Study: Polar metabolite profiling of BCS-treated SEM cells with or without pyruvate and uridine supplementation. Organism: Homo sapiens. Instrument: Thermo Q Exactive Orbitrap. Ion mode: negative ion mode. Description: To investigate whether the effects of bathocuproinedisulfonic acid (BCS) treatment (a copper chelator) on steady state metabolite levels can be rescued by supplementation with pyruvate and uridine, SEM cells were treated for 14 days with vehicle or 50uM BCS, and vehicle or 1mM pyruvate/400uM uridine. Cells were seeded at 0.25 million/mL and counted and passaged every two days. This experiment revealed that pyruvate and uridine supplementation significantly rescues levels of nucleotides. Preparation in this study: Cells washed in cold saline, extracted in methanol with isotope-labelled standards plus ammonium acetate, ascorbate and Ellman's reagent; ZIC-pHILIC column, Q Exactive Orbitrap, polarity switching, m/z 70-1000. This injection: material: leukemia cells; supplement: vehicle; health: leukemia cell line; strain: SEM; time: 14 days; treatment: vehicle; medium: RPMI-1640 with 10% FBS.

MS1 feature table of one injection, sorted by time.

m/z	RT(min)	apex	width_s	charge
333.062	8.26	1.0e5	9	-
366.057	8.26	8.9e4	4	-
345.067	8.26	8.6e4	6	-
643.005	8.26	8.5e4	9	-
305.051	8.26	8.4e4	12	-
638.998	8.26	8.4e4	6	-
280.983	8.26	7.8e4	4	-
563.042	8.26	7.5e4	6	-
551.980	8.26	7.1e4	9	-
230.986	8.26	6.7e4	7	-
567.049	8.28	2.1e5	6	1
185.969	8.29	1.7e5	12	-
112.012	8.29	1.4e5	60	-
229.959	8.29	1.4e5	9	-
247.046	8.29	1.2e5	12	-
325.095	8.29	1.2e5	4	-
243.009	8.29	1.2e5	4	-
135.945	8.29	1.0e5	6	-
664.986	8.29	9.4e4	7	1
660.979	8.29	8.3e4	6	-
353.053	8.31	1.3e6	10	-
352.056	8.31	3.1e5	10	-
281.051	8.31	9.4e5	6	1
334.058	8.31	4.0e5	9	-
118.051	8.31	2.6e5	13	-
246.020	8.31	2.4e5	9	-
246.046	8.31	2.3e5	9	-
808.122	8.31	1.9e5	15	-
403.555	8.31	1.7e5	7	-
207.014	8.31	1.4e5	6	-
310.998	8.31	1.4e5	8	-
319.994	8.31	1.3e5	10	-
343.052	8.31	1.3e5	12	-
311.062	8.31	9.6e4	7	-
356.998	8.31	8.2e4	7	-
291.008	8.31	8.2e4	15	-
350.042	8.31	8.2e4	7	-
303.002	8.31	7.8e4	4	-
315.057	8.31	7.0e4	7	-
487.994	8.31	7.0e4	4	-
437.071	8.31	6.8e4	9	-
412.040	8.31	6.1e4	4	-
291.160	8.31	6.0e4	4	-
364.991	8.33	4.4e5	4	-
351.038	8.33	2.4e5	10	-
145.060	8.34	1.3e6	9	-
112.988	8.34	1.3e6	21	-
249.025	8.34	1.2e6	13	1
196.986	8.34	9.0e5	9	-
289.037	8.34	7.9e5	6	1
228.009	8.34	7.5e5	27	-
244.023	8.34	6.1e5	14	-
380.065	8.34	5.5e5	4	-
323.043	8.34	4.5e5	6	1
158.993	8.34	4.1e5	12	-
317.032	8.34	4.0e5	7	-
144.965	8.34	3.8e5	6	-
124.988	8.34	3.5e5	15	-
94.925	8.34	3.3e5	9	-
92.928	8.34	3.3e5	12	-
179.056	8.34	2.9e5	10	-
176.028	8.34	2.5e5	4	-
288.041	8.34	2.1e5	5	-
178.975	8.34	1.9e5	7	-
183.006	8.34	1.8e5	15	-
86.001	8.34	1.7e5	10	-
152.996	8.34	1.6e5	24	-
118.014	8.34	1.6e5	41	-
513.024	8.34	1.4e5	12	-
277.056	8.34	1.3e5	24	-
349.058	8.34	1.3e5	12	-
322.046	8.34	1.2e5	6	-
318.064	8.34	1.2e5	6	-
100.040	8.34	1.1e5	17	-
319.048	8.34	9.8e4	7	-
366.970	8.34	9.5e4	12	-
263.041	8.34	7.7e4	6	-
378.997	8.34	7.6e4	4	-
313.004	8.34	7.0e4	4	-
283.958	8.34	6.9e4	6	-
305.032	8.34	6.6e4	7	-
466.011	8.34	6.1e4	7	-
509.016	8.34	6.0e4	4	-
327.017	8.34	5.9e4	3	-
275.040	8.36	8.9e4	10	-
144.006	8.36	1.4e6	12	-
182.988	8.36	1.3e6	9	-
105.019	8.36	1.2e6	49	-
88.040	8.36	7.9e5	18	-
198.983	8.36	3.5e5	9	-
154.014	8.36	3.2e5	56	-
246.057	8.36	2.2e5	15	-
214.012	8.36	1.8e5	6	-
247.994	8.36	1.6e5	12	-
317.015	8.36	9.5e4	9	-
294.993	8.36	9.4e4	32	-
381.083	8.36	8.3e4	4	-
382.034	8.36	6.6e4	3	-
400.074	8.36	6.4e4	4	-
345.027	8.39	1.1e6	6	1
390.048	8.39	6.3e5	12	-
319.031	8.39	4.8e5	8	1
371.047	8.39	4.8e5	9	1
222.991	8.39	3.8e5	4	-
361.022	8.39	3.7e5	4	-
378.036	8.39	3.0e5	6	-
374.054	8.39	2.5e5	8	-
344.030	8.39	2.4e5	4	-
305.015	8.39	2.1e5	10	-
410.046	8.39	1.9e5	18	-
114.019	8.39	1.7e5	38	-
344.042	8.39	1.5e5	6	-
131.024	8.39	1.4e5	30	-
375.998	8.39	1.4e5	12	-
219.051	8.39	1.4e5	18	-
316.035	8.39	1.3e5	7	-
389.052	8.39	1.1e5	11	-
405.048	8.39	1.0e5	20	-
333.027	8.39	1.0e5	7	-
88.012	8.39	9.9e4	10	-
366.068	8.39	9.8e4	8	-
299.021	8.39	9.8e4	6	-
142.015	8.39	9.5e4	27	-
398.058	8.39	9.5e4	22	-
441.015	8.39	8.7e4	6	-
247.004	8.39	8.3e4	4	-
403.061	8.39	7.5e4	20	-
423.005	8.39	7.1e4	11	-
284.041	8.39	6.9e4	9	-
230.067	8.39	6.7e4	6	-
346.059	8.39	6.7e4	12	-
379.033	8.41	9.6e5	9	-
336.057	8.41	1.4e5	3	-
408.046	8.41	2.7e5	24	-
397.043	8.41	2.1e5	12	-
558.029	8.41	1.1e5	6	-
320.063	8.41	9.5e4	6	-
248.054	8.41	8.5e4	5	-
296.015	8.41	7.7e4	5	-
242.176	8.41	7.5e4	4	-
385.051	8.41	7.4e4	6	-
358.015	8.43	7.6e4	11	-
88.004	8.44	9.6e5	24	-
160.025	8.44	4.7e5	15	-
178.992	8.44	1.5e5	32	-
175.044	8.44	1.2e5	12	-
148.994	8.44	1.0e5	30	-
244.985	8.44	8.8e4	3	-
358.039	8.44	8.2e4	8	-
359.023	8.44	7.6e4	5	-
404.045	8.44	7.2e4	8	-
605.041	8.44	6.6e4	9	1
448.992	8.44	6.2e4	8	-
409.043	8.46	1.3e6	21	-
406.044	8.46	2.7e5	20	-
161.036	8.46	1.1e5	35	-
157.051	8.46	1.1e5	32	-
365.009	8.46	8.5e4	9	-
375.038	8.46	8.3e4	5	-
84.009	8.46	7.7e4	30	-
411.047	8.46	6.7e4	12	-
216.032	8.46	6.6e4	12	-
578.949	8.49	2.4e5	13	-
664.119	8.49	2.0e5	9	1
226.018	8.49	1.6e5	20	-
215.033	8.49	1.3e5	21	-
116.035	8.49	1.2e5	30	-
217.016	8.49	7.1e4	30	-
191.010	8.49	6.2e4	8	-
364.991	8.51	5.7e5	3	1
407.027	8.51	9.0e4	9	-
101.061	8.51	2.5e5	33	-
349.998	8.51	1.2e5	11	-
348.057	8.51	9.4e4	30	-
288.970	8.51	7.1e4	11	-
86.025	8.51	6.8e4	8	-
371.066	8.51	6.6e4	38	-
115.076	8.54	6.5e5	12	-
562.954	8.54	2.9e5	13	-
136.040	8.54	1.9e5	32	-
171.066	8.54	1.5e5	30	-
201.981	8.54	1.5e5	29	-
134.046	8.54	1.3e5	12	-
137.036	8.54	1.3e5	27	-
295.885	8.54	9.2e4	22	-
183.103	8.54	7.6e4	17	-
304.067	8.56	2.3e5	16	-
546.957	8.56	1.5e5	11	-
424.054	8.56	1.3e5	17	-
139.984	8.56	9.2e5	14	-
124.022	8.56	2.7e5	33	-
280.972	8.56	1.2e5	12	-
141.980	8.56	1.0e5	9	-
390.981	8.56	9.0e4	14	-
184.991	8.56	8.2e4	9	-
305.051	8.56	7.8e4	12	-
297.883	8.56	7.3e4	24	-
579.952	8.56	7.1e4	15	-
244.046	8.56	6.8e4	15	-
372.971	8.56	6.6e4	14	-
123.902	8.56	6.6e4	11	-
323.062	8.58	1.5e5	20	-
143.108	8.59	8.3e5	6	-
506.980	8.59	1.6e5	9	1
200.020	8.59	1.5e5	35	-
166.014	8.59	1.3e5	35	-
197.977	8.59	1.2e5	11	-
173.082	8.59	1.2e5	29	-
231.051	8.59	1.1e5	9	-
108.004	8.59	1.1e5	30	-
426.056	8.59	8.8e4	11	-
419.988	8.59	7.6e4	20	-
114.056	8.59	7.2e4	26	-
103.040	8.59	6.6e4	18	-
484.019	8.59	6.0e4	9	-
183.012	8.59	5.9e4	9	-
171.139	8.62	4.7e5	30	-
427.053	8.62	3.0e5	17	-
201.052	8.62	1.8e5	11	-
239.059	8.62	1.4e5	14	-
169.087	8.62	1.1e5	29	-
343.029	8.62	8.7e4	29	-
152.035	8.62	8.7e4	26	-
152.980	8.62	7.8e4	23	-
399.042	8.62	7.7e4	27	-
179.020	8.62	6.8e4	15	-
100.988	8.62	6.7e4	12	-
362.054	8.62	6.3e4	6	-
142.051	8.62	6.3e4	27	-
155.108	8.62	6.0e4	20	-
366.988	8.62	5.9e4	5	-
409.062	8.64	1.7e5	15	-
131.071	8.64	8.1e4	24	-
281.028	8.64	7.3e4	21	-
251.017	8.64	6.3e4	14	-
563.949	8.67	1.2e6	15	1
155.000	8.67	3.6e5	33	-
151.004	8.67	2.3e5	12	-
321.046	8.67	1.7e5	25	-
143.035	8.67	1.4e5	30	-
197.977	8.67	1.3e5	21	-
98.025	8.67	1.3e5	32	-
405.028	8.67	1.3e5	30	-
166.999	8.67	9.7e4	12	-
215.056	8.67	9.4e4	15	-
155.035	8.67	8.6e4	17	-
191.010	8.67	8.0e4	15	-
361.039	8.67	7.9e4	14	-
177.040	8.67	6.7e4	16	-
306.985	8.69	1.0e6	3	1
257.981	8.69	9.5e5	3	1
396.960	8.69	8.4e5	3	-
118.051	8.69	7.3e5	11	-
80.965	8.69	5.6e5	38	-
380.065	8.69	5.0e5	12	-
123.061	8.69	4.6e5	11	-
426.070	8.69	3.9e5	14	-
171.103	8.69	2.4e5	32	-
320.965	8.69	2.3e5	14	1
309.063	8.69	2.3e5	15	-
138.986	8.69	1.9e5	30	-
110.025	8.69	1.9e5	30	-
123.015	8.69	1.8e5	30	-
281.470	8.69	1.8e5	12	2
125.024	8.69	1.2e5	17	-
187.098	8.69	1.2e5	30	-
274.000	8.69	1.1e5	5	-
561.970	8.69	1.1e5	12	-
385.062	8.69	1.1e5	5	-
302.052	8.69	1.0e5	6	-
233.067	8.69	9.7e4	12	-
260.992	8.69	9.1e4	4	-
274.057	8.69	9.0e4	4	-
181.992	8.69	9.0e4	9	-
371.019	8.69	8.8e4	16	-
172.958	8.69	8.0e4	17	-
229.986	8.69	7.6e4	6	-
261.149	8.69	7.4e4	35	-
138.002	8.69	6.5e4	11	-
276.987	8.69	6.1e4	6	-
387.078	8.71	7.3e4	9	-
394.068	8.71	6.9e4	13	-
130.051	8.72	8.3e5	6	-
308.099	8.72	3.0e5	12	1
95.980	8.72	1.9e5	30	-
211.001	8.72	1.1e5	11	-
358.071	8.72	1.0e5	9	-
199.097	8.72	8.1e4	21	-
458.902	8.72	7.5e4	25	-
383.083	8.72	7.5e4	8	-
200.986	8.72	6.9e4	15	-
164.984	8.72	6.4e4	10	-
369.085	8.74	6.4e5	8	1
368.088	8.74	1.8e5	8	-
250.144	8.74	6.4e4	30	-
197.996	8.74	1.4e5	24	-
237.124	8.74	1.3e5	33	-
197.994	8.74	1.2e5	24	-
423.039	8.74	1.2e5	32	-
317.049	8.74	9.7e4	10	-
161.045	8.74	9.5e4	24	-
213.186	8.74	9.2e4	29	-
99.045	8.74	8.3e4	14	-
336.062	8.74	8.2e4	15	-
191.029	8.74	7.4e4	8	-
129.024	8.74	7.1e4	6	-
183.013	8.74	7.0e4	6	-
111.020	8.74	6.9e4	15	-
382.080	8.76	5.6e5	13	-
311.062	8.76	1.0e5	10	-
431.010	8.76	6.8e4	9	-
338.078	8.77	1.3e6	9	-
112.988	8.77	1.0e6	23	-
357.068	8.77	5.8e5	11	-
138.015	8.77	4.5e5	10	-
366.057	8.77	3.9e5	13	-
337.058	8.77	3.4e5	12	-
155.993	8.77	2.9e5	33	-
166.054	8.77	2.7e5	30	-
364.069	8.77	2.4e5	13	-
233.030	8.77	2.2e5	28	-
227.202	8.77	2.1e5	32	-
413.075	8.77	1.7e5	11	-
284.267	8.77	1.6e5	31	-
122.991	8.77	1.5e5	33	-
269.014	8.77	1.5e5	9	-
185.155	8.77	1.5e5	29	-
379.049	8.77	1.2e5	9	-
135.032	8.77	1.1e5	10	-
402.061	8.77	1.1e5	37	-
446.003	8.77	1.0e5	7	1
187.022	8.77	9.1e4	7	-
441.049	8.77	9.1e4	18	-
422.039	8.77	8.4e4	6	-
177.092	8.77	8.1e4	27	-
173.045	8.77	7.7e4	12	-
423.058	8.77	7.5e4	9	-
486.975	8.77	7.5e4	9	-
348.029	8.77	7.1e4	21	-
353.071	8.77	7.0e4	9	-
375.078	8.77	6.7e4	9	-
363.073	8.77	6.3e4	16	-
413.057	8.77	6.1e4	10	-
269.248	8.77	6.1e4	21	-
277.974	8.79	1.2e5	7	-
157.123	8.79	1.3e6	35	1
163.073	8.79	1.0e6	13	-
143.108	8.79	8.8e5	27	-
212.002	8.79	8.1e5	12	1
115.076	8.79	6.5e5	21	-
154.062	8.79	5.1e5	13	-
199.170	8.79	4.5e5	33	-
430.009	8.79	4.4e5	9	-
220.179	8.79	4.4e5	31	-
448.019	8.79	4.2e5	9	1
203.020	8.79	2.7e5	10	-
419.068	8.79	2.4e5	25	-
137.007	8.79	1.9e5	9	-
381.084	8.79	1.6e5	13	-
121.012	8.79	1.6e5	9	-
205.160	8.79	1.3e5	29	-
512.991	8.79	1.2e5	6	1
133.014	8.79	1.0e5	30	-
241.217	8.79	9.6e4	28	-
185.118	8.79	9.6e4	29	-
362.053	8.79	8.2e4	6	-
129.014	8.79	7.3e4	21	-
399.023	8.79	7.2e4	6	-
249.170	8.79	7.0e4	27	-
198.060	8.79	6.8e4	10	-
545.080	8.79	6.6e4	12	-
346.993	8.79	6.3e4	9	-
141.092	8.79	6.1e4	30	-
364.991	8.81	7.8e5	3	-
402.014	8.81	1.2e5	8	1
235.170	8.81	7.9e4	32	-
364.056	8.82	6.9e5	13	-
382.067	8.82	4.4e5	12	-
123.999	8.82	4.3e5	27	-
435.078	8.82	2.0e5	10	1
185.082	8.82	1.3e5	30	-
144.030	8.82	1.1e5	29	-
146.025	8.82	8.5e4	26	-
81.046	8.82	6.3e4	6	-
221.082	8.82	6.1e4	10	-
401.057	8.84	8.2e5	35	-
265.056	8.84	2.2e5	12	1
332.075	8.84	4.0e5	68	-
76.970	8.84	3.1e5	32	-
115.040	8.84	3.1e5	32	-
199.991	8.84	1.4e5	29	-
127.076	8.84	9.0e4	29	-
187.061	8.84	8.8e4	30	-
275.092	8.84	8.1e4	12	-
86.025	8.84	6.8e4	16	-
220.147	8.84	6.1e4	3	-
89.024	8.87	1.4e6	53	-
407.063	8.87	4.6e5	11	-
347.026	8.87	4.2e5	24	-
381.031	8.87	3.4e5	36	-
